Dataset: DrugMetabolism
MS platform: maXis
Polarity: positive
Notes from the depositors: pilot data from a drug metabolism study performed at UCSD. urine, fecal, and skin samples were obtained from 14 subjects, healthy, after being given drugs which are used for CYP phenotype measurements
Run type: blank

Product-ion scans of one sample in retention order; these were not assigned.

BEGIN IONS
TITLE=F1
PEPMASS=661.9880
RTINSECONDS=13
229.9559 77
250.9853 108
292.9540 92
320.3795 105
340.7798 74
381.2226 89
392.9588 71
401.0385 77
455.4069 105
456.9574 55
527.3011 123
531.4115 105
531.9412 129
539.8314 86
540.8433 135
553.2291 126
567.8284 120
574.8196 74
614.3354 117
622.0251 270
652.4165 52
654.7369 111
659.9875 999
661.9969 221
END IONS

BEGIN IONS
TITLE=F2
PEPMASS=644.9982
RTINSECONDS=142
83.0216 999
210.9662 618
332.9567 333
520.7641 586
554.8755 396
579.6917 634
585.7347 270
586.7211 571
625.7314 745
END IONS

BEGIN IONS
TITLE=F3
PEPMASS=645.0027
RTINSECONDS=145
371.1696 999
376.9043 628
390.8655 542
398.9342 628
471.8474 456
477.0641 685
482.8204 970
497.8868 771
498.8136 542
499.8259 885
524.9006 685
528.9214 685
601.8156 799
617.5010 856
END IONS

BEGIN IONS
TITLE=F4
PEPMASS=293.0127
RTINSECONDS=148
199.9577 51
293.0125 999
END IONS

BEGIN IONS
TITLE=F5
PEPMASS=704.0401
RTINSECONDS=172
187.1058 21
323.0121 23
340.9284 26
344.8740 33
374.9983 31
448.9447 52
454.7173 23
469.0423 28
470.9973 32
476.9398 26
492.6023 29
506.8104 21
545.5869 21
545.7534 26
553.8746 31
573.3429 39
621.2992 23
624.0003 24
643.8307 22
644.0104 999
645.0325 194
645.9949 44
648.0416 41
649.6871 23
662.9459 24
700.4105 39
701.5040 110
702.5101 35
END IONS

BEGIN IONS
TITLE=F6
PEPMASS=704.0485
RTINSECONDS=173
280.7832 54
282.9122 39
298.9564 40
338.8501 39
499.1785 50
530.8393 26
534.8915 33
542.8563 49
560.7609 46
562.5959 32
562.8950 29
573.0096 26
574.8234 35
580.8753 31
582.0214 53
596.8337 35
602.7430 47
604.8024 28
606.6509 31
643.7422 33
644.0158 999
644.6268 33
644.9524 42
645.0248 199
646.0185 60
685.0447 26
701.5095 129
702.5441 53
END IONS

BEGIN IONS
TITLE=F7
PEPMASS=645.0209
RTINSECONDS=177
352.0085 390
354.9628 321
356.9131 276
378.9815 264
388.7849 310
434.7953 276
436.7994 402
464.8781 471
478.8010 241
521.7867 184
538.8045 528
540.8610 287
572.8325 195
574.9125 230
606.9357 252
639.7838 333
641.3434 344
645.0183 999
END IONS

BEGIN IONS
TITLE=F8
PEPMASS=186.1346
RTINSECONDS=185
99.0614 92
122.9599 72
127.0891 129
128.0961 78
144.9929 42
145.1085 115
162.9624 66
163.0004 59
163.1144 999
164.1123 55
181.1261 327
182.1248 37
END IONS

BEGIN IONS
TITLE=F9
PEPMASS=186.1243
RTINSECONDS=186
93.0388 71
95.0139 129
99.0600 110
102.9682 84
127.0909 149
145.0977 97
163.1118 999
163.1620 120
179.9715 87
181.0065 78
181.1217 94
END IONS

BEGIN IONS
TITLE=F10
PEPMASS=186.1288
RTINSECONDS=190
75.0269 143
84.9565 56
89.0433 118
127.0930 259
139.0757 64
143.0851 56
144.9879 77
145.1036 605
162.9947 31
163.1139 999
181.0144 52
181.1224 95
181.9570 62
186.1265 156
END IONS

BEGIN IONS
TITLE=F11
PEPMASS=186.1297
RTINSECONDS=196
75.0241 162
76.0247 88
84.9574 59
93.0354 62
103.0537 64
127.0927 123
127.9781 72
144.9912 178
145.1026 388
149.0092 66
163.0034 47
163.1130 999
163.9380 82
164.1232 68
171.0382 94
181.1202 500
182.1301 59
END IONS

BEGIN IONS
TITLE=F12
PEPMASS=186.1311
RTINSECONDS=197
75.0248 88
89.0403 134
93.0346 213
98.9873 76
101.9857 85
125.9853 93
127.0935 377
135.0373 73
142.9936 105
144.9883 117
145.1050 552
146.0993 76
163.0039 143
163.1136 999
164.0595 99
164.1161 502
178.7890 58
181.1258 362
182.1304 114
186.1336 318
END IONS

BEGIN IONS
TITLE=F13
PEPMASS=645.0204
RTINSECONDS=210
239.0832 604
254.8295 562
273.1338 520
281.8399 604
342.8817 541
357.1236 479
400.8067 437
434.8212 354
438.1297 604
483.1050 874
486.8285 708
498.7620 479
498.9207 458
506.7736 541
546.9220 395
584.9963 520
604.7938 999
622.0518 583
END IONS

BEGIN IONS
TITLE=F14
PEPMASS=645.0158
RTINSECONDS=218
230.7560 541
292.9079 278
296.1994 264
344.7531 541
356.9767 236
375.8862 444
384.8207 430
398.8920 444
400.8451 486
424.8054 375
442.8979 416
481.7563 236
482.7022 416
487.0415 333
491.1831 569
497.1466 347
497.7574 291
523.4179 319
528.8156 264
563.9261 680
564.7971 347
582.8912 305
587.2146 388
635.7057 291
645.0095 999
END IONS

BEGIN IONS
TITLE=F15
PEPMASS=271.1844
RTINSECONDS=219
106.0857 59
152.9436 95
161.1233 61
195.1380 72
197.1168 79
203.0588 113
230.9922 108
253.1732 128
255.1528 61
269.2147 61
271.1872 999
END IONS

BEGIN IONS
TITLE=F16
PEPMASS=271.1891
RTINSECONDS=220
95.0864 207
145.1022 144
188.8204 230
189.0447 149
240.2404 138
256.2648 706
271.1907 999
END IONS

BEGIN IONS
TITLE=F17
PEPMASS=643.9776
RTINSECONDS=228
136.0343 999
262.8466 339
263.2691 355
301.8865 372
356.9167 440
366.8886 406
391.9670 559
424.8455 593
446.7875 322
460.7609 372
466.7747 491
494.9824 390
508.9452 271
509.8111 271
528.8428 474
540.7814 339
552.8434 576
563.8919 525
572.7851 355
582.9420 271
595.0186 339
640.9812 305
END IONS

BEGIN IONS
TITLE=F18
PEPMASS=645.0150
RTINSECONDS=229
132.9852 460
226.0138 360
271.1449 500
312.9843 619
345.2093 999
361.2335 519
384.2010 519
384.4687 380
396.8719 500
417.8157 939
422.8225 440
478.9973 519
486.8540 559
534.8038 659
544.6464 639
564.5530 440
580.9578 539
582.0558 340
584.7279 599
585.9482 500
622.0011 739
643.3620 679
END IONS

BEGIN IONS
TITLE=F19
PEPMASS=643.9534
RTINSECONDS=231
115.9577 412
118.9906 349
159.0195 650
180.8703 396
198.0376 634
302.8638 428
390.8897 349
420.8103 428
439.0959 365
446.8738 317
480.8054 491
480.8951 555
499.7490 412
502.1700 507
513.9674 396
523.7482 301
525.1993 634
526.0573 349
528.0909 698
551.0074 365
558.8464 380
559.7580 349
564.7863 365
572.9824 507
574.9425 523
578.0393 412
599.0148 523
600.9788 999
END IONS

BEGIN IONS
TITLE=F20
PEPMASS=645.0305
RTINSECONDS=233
277.9941 818
279.2237 931
309.0230 522
352.8625 636
366.9054 500
412.9950 999
427.0342 545
453.8453 522
458.8353 681
478.0517 522
486.7715 477
486.8230 545
522.8516 659
538.7967 431
542.7466 568
605.0208 613
END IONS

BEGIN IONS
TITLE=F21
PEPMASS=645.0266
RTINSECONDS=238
172.9852 557
288.2022 999
322.8708 442
329.2007 423
351.0857 596
384.7954 423
411.2247 403
416.8447 653
422.8262 519
428.7144 480
433.2601 384
438.7799 384
459.8696 423
467.8091 442
471.8420 692
490.9757 384
522.7322 442
528.7037 442
538.9320 673
540.8094 711
542.7476 692
557.1584 500
562.9910 653
582.8978 480
587.7005 461
595.7324 442
598.7734 423
624.8536 403
END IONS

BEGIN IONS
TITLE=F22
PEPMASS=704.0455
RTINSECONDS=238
116.9212 40
248.9051 54
296.9339 35
333.8921 47
351.2049 45
352.8645 62
355.0653 38
356.8264 42
390.7732 54
428.8934 53
430.6982 49
448.9990 36
462.9803 40
470.9110 62
472.8012 67
485.7569 73
501.3408 35
508.8149 58
612.6479 38
623.0225 45
630.0696 58
643.9513 107
644.0121 999
645.0147 129
649.0592 33
652.8368 54
661.2800 35
685.0002 40
END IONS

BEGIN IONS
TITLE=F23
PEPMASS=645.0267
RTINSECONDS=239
135.0015 153
140.0703 363
177.0286 274
198.1855 274
270.9818 209
448.8078 290
452.7610 185
460.9523 274
468.0738 185
479.8438 282
482.8323 177
511.7093 161
558.7355 177
560.7759 226
562.3392 161
564.0229 250
579.0876 266
581.0186 226
598.6973 161
599.0032 306
600.9403 145
645.0251 999
END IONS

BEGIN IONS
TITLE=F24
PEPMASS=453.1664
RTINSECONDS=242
286.0190 95
317.9077 95
349.1642 84
356.8838 75
369.1570 59
369.2249 47
382.9272 56
384.8818 106
394.9098 100
397.1861 120
416.2582 53
419.4723 142
453.1644 999
END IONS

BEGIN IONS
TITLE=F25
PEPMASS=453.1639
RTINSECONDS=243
168.9425 110
184.9451 103
195.1348 123
201.0045 87
335.2149 93
336.9128 97
351.0421 90
363.1463 90
368.9573 80
379.9893 117
409.1797 57
428.7835 53
449.0076 63
453.1654 999
END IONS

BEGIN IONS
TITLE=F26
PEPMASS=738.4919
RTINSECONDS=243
140.0666 114
242.9963 81
293.9647 63
295.3484 51
307.1881 54
308.8398 90
389.3583 120
406.0020 57
408.7924 75
437.0597 78
437.1945 999
438.1891 190
452.9963 48
544.9749 99
557.7034 90
596.6803 87
600.3283 102
609.0008 48
624.7907 60
634.8904 108
636.9473 66
637.1226 66
646.6555 57
666.9974 96
673.3953 78
690.0042 72
733.0322 96
734.9645 72
END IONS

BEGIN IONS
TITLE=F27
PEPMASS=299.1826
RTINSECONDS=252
95.0860 101
114.0984 70
153.1501 95
155.9757 89
163.1479 82
221.1898 82
239.1324 86
257.2629 124
299.1821 999
END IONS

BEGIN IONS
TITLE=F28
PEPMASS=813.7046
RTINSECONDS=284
124.9975 97
135.0019 91
161.9854 79
184.0728 999
185.0709 173
317.0784 79
345.2266 82
392.7858 47
406.7218 47
424.8371 108
440.7739 103
450.7013 108
465.8910 82
474.4268 91
493.1091 64
550.6451 97
552.6776 76
564.8114 53
570.0562 70
587.5554 85
619.1107 64
621.3094 161
634.7047 59
643.9940 67
661.1413 67
698.0340 62
742.9622 108
745.0377 56
END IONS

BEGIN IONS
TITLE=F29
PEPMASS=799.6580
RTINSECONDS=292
184.0282 100
184.0706 999
184.1020 100
265.9600 103
276.9255 116
305.8744 58
316.8716 68
397.1933 65
462.7947 71
466.8041 58
528.7131 84
541.7165 123
569.1436 58
595.9288 110
609.1395 58
633.2201 91
680.1190 78
710.4271 87
715.9047 61
724.9640 103
730.4965 52
736.5406 55
737.3555 113
756.2271 61
796.6421 74
799.6629 71
END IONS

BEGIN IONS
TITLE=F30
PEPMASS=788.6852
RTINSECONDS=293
153.8409 52
171.0806 48
184.0230 74
184.0733 999
186.0726 41
356.8694 56
366.9698 52
532.9154 82
599.3995 50
608.8472 35
647.0951 63
731.9393 43
732.1587 69
734.1816 78
786.6098 54
786.9630 35
END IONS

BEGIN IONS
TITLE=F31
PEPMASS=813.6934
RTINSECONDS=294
124.9978 29
184.0719 999
185.0758 78
186.0716 33
198.0814 25
227.9558 28
247.1095 27
301.1619 25
301.2098 28
424.0975 33
426.8909 33
473.8134 17
508.8961 22
531.2565 39
588.0927 21
627.0017 32
632.6778 22
701.2106 20
716.3645 22
717.3400 28
742.8665 17
749.0281 20
768.8972 30
794.8649 24
796.7252 18
810.7521 28
811.6671 41
813.6863 195
END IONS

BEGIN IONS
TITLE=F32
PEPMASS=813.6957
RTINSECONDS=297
184.0316 47
184.0721 999
185.0771 64
226.9548 46
233.9959 30
239.1752 31
267.0841 19
284.9673 24
310.8766 25
329.8551 46
343.2207 21
505.1680 24
515.1513 23
518.8884 18
565.7626 26
573.7922 32
630.8170 27
642.9864 29
711.7159 23
718.0237 19
730.7593 25
754.1118 21
756.8239 22
785.7433 22
793.3615 31
793.6783 27
810.6541 46
811.6893 39
END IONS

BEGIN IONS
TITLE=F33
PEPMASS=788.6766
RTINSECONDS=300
184.0731 999
260.8093 65
354.2713 86
354.7653 92
356.9258 65
379.8620 99
392.9959 86
397.8389 65
405.9266 55
425.7987 68
465.3475 68
469.6838 86
484.7598 92
521.0170 92
522.6888 99
543.2530 113
568.8637 86
650.1898 86
699.0104 65
742.1758 110
781.8008 72
785.1729 92
785.4985 89
END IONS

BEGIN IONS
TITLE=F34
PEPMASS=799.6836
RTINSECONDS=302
184.0319 63
184.0720 999
185.0818 135
221.2360 78
293.8379 53
296.8318 40
296.8556 59
425.2180 36
426.2337 57
456.7794 42
480.0057 42
487.3694 40
503.1447 68
528.6382 36
528.9722 46
544.0997 57
546.7681 72
588.7599 40
663.0892 40
665.1374 78
676.6885 61
680.4963 51
754.7768 59
799.6829 180
END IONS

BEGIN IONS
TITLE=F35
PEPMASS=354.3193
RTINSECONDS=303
77.0047 96
82.9457 79
83.0207 91
85.0458 96
95.0845 121
103.0558 96
113.0771 86
117.0704 128
131.0899 64
132.0917 76
139.1467 86
149.0991 86
162.8999 141
227.1946 84
229.1917 84
231.2112 79
235.2454 96
253.2891 96
277.2163 84
294.1583 76
295.2867 205
313.2940 318
314.2939 113
325.1438 76
331.3034 999
332.3050 69
336.2865 74
354.3191 518
END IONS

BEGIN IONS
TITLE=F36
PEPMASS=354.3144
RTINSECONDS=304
76.0243 63
77.0050 127
80.0196 66
83.0874 157
95.0116 61
123.1169 68
127.0975 70
129.0739 63
131.0883 163
147.0814 188
157.1075 66
162.9048 63
212.1986 64
236.2432 73
275.8647 70
285.2600 66
295.2764 120
296.2875 114
313.2887 254
314.2919 77
314.3222 77
315.2982 91
331.2997 999
332.3044 236
335.2922 70
349.2799 89
352.2487 66
354.3177 275
END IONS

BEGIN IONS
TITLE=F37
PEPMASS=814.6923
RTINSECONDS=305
125.0008 41
156.9653 24
184.0714 999
184.1119 23
185.0700 95
226.9513 29
231.1027 18
272.0984 25
342.8069 22
383.3352 19
399.1309 33
403.8182 17
452.9471 14
469.9062 17
499.2175 30
506.3817 15
562.9444 17
576.6697 21
582.7180 19
595.3826 14
616.5390 24
626.5779 14
639.8002 14
725.5304 18
746.8879 21
751.4758 18
795.6644 17
814.6865 101
END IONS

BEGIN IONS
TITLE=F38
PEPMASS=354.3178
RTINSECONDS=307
75.0294 62
77.0036 229
80.9420 64
95.0311 64
96.0143 62
99.0616 56
101.0263 58
107.0514 62
107.9661 54
113.0636 67
117.0695 77
123.1110 58
125.1287 148
129.0746 54
133.0845 71
141.1089 60
145.1024 92
147.0847 233
236.2426 62
278.9343 52
295.2867 223
313.2956 500
314.2916 87
331.3017 999
332.3036 189
335.2912 71
339.3268 60
354.3200 462
END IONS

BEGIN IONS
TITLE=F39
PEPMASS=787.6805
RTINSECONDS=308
90.0215 20
184.0730 999
185.0796 85
226.0855 39
226.9457 34
260.9291 21
286.8546 24
315.1593 43
329.9897 32
354.8642 34
383.1609 39
447.8590 20
454.2692 37
502.3040 25
514.1328 23
516.7647 36
540.6948 21
586.5919 34
611.1426 29
693.0316 42
696.0016 37
697.6071 22
772.6266 24
784.9035 32
785.5795 23
785.6525 21
END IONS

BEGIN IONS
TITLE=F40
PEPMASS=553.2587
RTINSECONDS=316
159.1041 87
167.1798 61
197.1613 79
242.8472 74
319.2588 71
328.0998 115
353.2609 71
382.8966 69
459.7838 54
487.9754 56
497.1438 74
521.2957 99
524.1663 59
550.0646 48
550.6314 385
551.3629 87
551.6293 115
553.2531 999
END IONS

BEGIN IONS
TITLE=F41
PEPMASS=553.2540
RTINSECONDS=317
80.9463 87
169.0308 97
220.1212 87
243.8226 42
272.8548 63
298.3447 45
335.8297 68
342.7981 52
363.2857 60
379.3260 81
399.3379 97
412.6981 47
426.7674 71
470.7248 73
490.3749 89
507.1451 68
508.7619 84
510.8835 81
526.8148 68
529.3736 50
550.6264 616
551.6336 328
553.2532 999
END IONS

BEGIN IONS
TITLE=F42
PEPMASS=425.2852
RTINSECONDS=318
80.9488 63
123.1173 84
184.0720 79
206.9027 68
257.0618 60
337.1967 97
356.8058 79
385.2410 52
386.2694 100
409.3048 66
423.1970 94
425.2884 999
END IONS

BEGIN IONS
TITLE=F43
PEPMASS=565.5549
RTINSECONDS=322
88.9747 177
219.1397 208
230.9322 151
237.1345 130
282.2827 869
299.2705 140
299.2963 577
299.3239 146
305.3369 177
307.2601 109
310.3113 999
311.3169 271
322.8717 135
327.2841 104
327.3372 489
345.2307 109
360.7737 146
364.8521 135
413.6844 114
423.1031 140
440.8780 135
453.2273 146
478.7292 104
500.9781 166
526.9303 146
547.1014 146
563.3787 125
END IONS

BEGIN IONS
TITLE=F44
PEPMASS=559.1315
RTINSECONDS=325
80.9464 53
184.0715 85
241.0077 50
268.9959 32
285.8403 55
287.0150 66
305.9644 60
310.7520 50
357.0622 73
359.0158 43
359.0797 39
371.0925 71
372.1125 46
373.0843 50
419.3088 41
420.3068 44
448.1611 46
489.2096 67
503.1927 34
505.4111 46
511.3813 78
546.3488 51
548.3206 30
557.3151 48
557.3821 50
559.1334 999
END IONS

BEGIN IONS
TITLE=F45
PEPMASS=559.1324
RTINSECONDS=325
157.0684 16
223.0612 33
225.0604 12
228.0401 12
252.1249 16
286.0083 12
297.0857 14
300.0783 34
301.2013 45
304.0131 25
322.1728 10
357.0631 28
358.0779 15
359.0762 21
373.1108 15
373.1920 26
374.0839 16
376.0911 12
377.2798 13
436.2937 36
492.3808 12
500.0817 22
515.3494 15
556.4507 18
557.2827 12
557.3442 20
557.4357 10
559.1322 999
END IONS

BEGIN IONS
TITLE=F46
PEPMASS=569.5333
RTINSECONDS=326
95.0173 21
122.1589 16
124.0481 14
234.8248 17
253.8441 17
282.2821 31
283.2818 58
301.2630 16
310.3153 48
311.3129 25
312.7595 23
317.2506 54
323.1040 19
328.3419 29
346.1991 15
402.1347 16
430.1913 15
547.3607 15
551.5270 76
552.5076 19
553.5261 21
565.5679 29
566.2775 20
566.5455 22
566.5754 28
567.2529 19
567.3778 16
569.5309 999
END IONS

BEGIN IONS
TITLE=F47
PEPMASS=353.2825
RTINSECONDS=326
77.0039 188
99.0615 147
105.0689 54
109.0462 63
113.0768 99
117.0707 77
121.0711 61
129.0778 102
131.0875 190
135.0842 75
146.0955 72
175.0035 63
177.0854 72
197.1654 68
198.9963 57
205.0799 68
218.9221 68
221.1467 57
222.9300 56
244.2123 54
281.0659 63
311.2711 54
313.2898 267
314.3018 57
331.3038 999
333.2213 77
333.3049 93
349.1789 72
END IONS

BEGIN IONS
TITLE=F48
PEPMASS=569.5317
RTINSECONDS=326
80.9489 24
123.1157 26
129.0755 26
229.1978 26
247.1637 25
277.2330 19
281.2984 34
282.2810 40
299.3036 22
300.3053 42
303.8790 23
310.3107 26
312.7719 32
313.2895 32
317.2491 66
328.3346 33
331.3021 42
364.1065 19
399.1261 19
409.1539 31
455.2014 29
484.9136 20
509.0989 22
551.5174 54
552.5256 57
566.5777 114
567.3152 26
569.5314 999
END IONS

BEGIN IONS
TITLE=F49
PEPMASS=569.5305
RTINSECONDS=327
115.0841 340
162.9032 310
184.8785 400
198.0236 340
208.1446 370
242.8383 210
243.1913 250
281.2948 230
282.2904 640
283.2146 320
284.2974 270
295.1685 290
300.8098 340
302.0546 250
307.1517 340
309.3331 250
310.3272 360
311.2813 210
311.3149 540
387.7852 350
401.6502 300
432.2959 320
506.1691 230
549.2384 370
551.0435 270
566.5645 999
567.3440 310
567.5768 250
END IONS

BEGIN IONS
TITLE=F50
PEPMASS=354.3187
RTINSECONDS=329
75.0261 86
77.0043 216
85.0477 98
89.0418 104
95.0159 121
95.0842 95
99.0628 196
111.1133 127
113.0638 98
117.0801 89
118.0686 86
121.0996 115
129.0708 107
131.0883 112
135.0785 92
158.9630 115
199.1758 121
211.1838 98
295.2871 331
303.2675 115
313.2953 412
314.2929 435
331.2642 141
331.3064 999
332.3074 233
333.3069 184
349.3145 144
354.3163 282
END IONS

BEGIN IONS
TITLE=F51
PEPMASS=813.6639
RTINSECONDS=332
124.9990 20
184.0715 999
185.0744 62
186.0767 15
795.6913 10
809.6522 17
END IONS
